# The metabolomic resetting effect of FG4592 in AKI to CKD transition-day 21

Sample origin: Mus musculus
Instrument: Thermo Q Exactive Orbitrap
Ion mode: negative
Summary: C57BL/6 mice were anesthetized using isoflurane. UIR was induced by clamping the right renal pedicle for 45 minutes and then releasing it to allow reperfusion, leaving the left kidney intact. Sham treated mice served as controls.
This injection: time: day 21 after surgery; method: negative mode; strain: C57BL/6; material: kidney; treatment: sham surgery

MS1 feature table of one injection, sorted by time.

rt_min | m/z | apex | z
13.90 | 91.842 | 8.8e4 | -
13.90 | 147.044 | 8.8e4 | -
13.90 | 178.025 | 8.7e4 | -
13.90 | 281.249 | 8.5e4 | -
13.90 | 800.546 | 8.2e4 | -
13.90 | 328.114 | 7.7e4 | -
13.90 | 878.592 | 7.1e4 | -
13.93 | 671.467 | 3.6e5 | -
13.93 | 391.253 | 3.6e5 | 1
13.93 | 125.034 | 3.4e5 | -
13.93 | 106.003 | 2.9e5 | -
13.93 | 163.060 | 2.6e5 | -
13.93 | 508.105 | 2.3e5 | -
13.93 | 819.561 | 2.2e5 | -
13.93 | 860.568 | 2.0e5 | 1
13.93 | 299.260 | 1.7e5 | -
13.93 | 291.197 | 1.6e5 | -
13.93 | 197.066 | 1.6e5 | -
13.93 | 858.523 | 1.2e5 | -
13.93 | 142.086 | 1.2e5 | -
13.93 | 327.233 | 1.1e5 | -
13.93 | 149.987 | 1.1e5 | -
13.93 | 85.173 | 8.1e4 | -
13.93 | 150.055 | 7.2e4 | -
13.93 | 695.467 | 7.1e4 | -
13.93 | 173.081 | 6.1e4 | -
13.93 | 515.218 | 4.9e4 | -
13.95 | 161.009 | 3.6e5 | -
13.95 | 118.003 | 2.8e5 | -
13.95 | 140.985 | 2.3e5 | -
13.95 | 94.003 | 2.3e5 | -
13.95 | 561.224 | 1.9e5 | 1
13.95 | 808.514 | 7.6e4 | -
13.95 | 868.541 | 7.3e4 | -
13.95 | 313.239 | 7.1e4 | -
13.95 | 670.455 | 6.2e4 | -
13.98 | 157.918 | 2.5e5 | -
13.98 | 449.313 | 2.2e5 | 1
13.98 | 150.990 | 1.8e5 | -
13.98 | 303.233 | 1.6e5 | -
13.98 | 319.228 | 1.4e5 | -
13.98 | 140.034 | 1.3e5 | -
13.98 | 875.565 | 1.1e5 | -
13.98 | 241.083 | 9.9e4 | -
13.98 | 409.246 | 9.9e4 | -
13.98 | 683.425 | 8.8e4 | -
13.98 | 808.552 | 8.6e4 | -
13.98 | 126.928 | 8.1e4 | -
13.98 | 886.584 | 8.0e4 | -
13.98 | 697.483 | 7.4e4 | -
13.98 | 111.007 | 6.8e4 | -
13.98 | 162.055 | 6.6e4 | -
13.98 | 153.055 | 6.5e4 | -
13.98 | 845.575 | 6.1e4 | -
13.98 | 746.556 | 6.0e4 | -
13.98 | 237.062 | 5.9e4 | -
13.98 | 796.516 | 5.4e4 | -
13.98 | 92.728 | 4.5e4 | -
14.00 | 327.113 | 4.6e5 | -
14.00 | 818.558 | 4.5e5 | -
14.00 | 870.589 | 4.4e5 | -
14.00 | 833.521 | 4.2e5 | -
14.00 | 279.233 | 3.0e5 | -
14.00 | 883.536 | 2.8e5 | 1
14.00 | 846.588 | 2.7e5 | 1
14.00 | 842.557 | 2.0e5 | 1
14.00 | 904.602 | 1.8e5 | -
14.00 | 743.545 | 1.7e5 | -
14.00 | 810.567 | 1.6e5 | 1
14.00 | 672.471 | 1.6e5 | -
14.00 | 837.586 | 1.6e5 | -
14.00 | 393.269 | 1.5e5 | -
14.00 | 102.055 | 1.3e5 | -
14.00 | 349.242 | 1.2e5 | -
14.00 | 431.338 | 1.1e5 | -
14.00 | 872.598 | 9.6e4 | -
14.00 | 639.201 | 9.5e4 | -
14.00 | 817.543 | 8.9e4 | -
14.00 | 284.268 | 8.5e4 | -
14.00 | 725.514 | 8.3e4 | -
14.00 | 154.050 | 7.7e4 | -
14.00 | 133.049 | 7.0e4 | -
14.00 | 216.013 | 6.7e4 | -
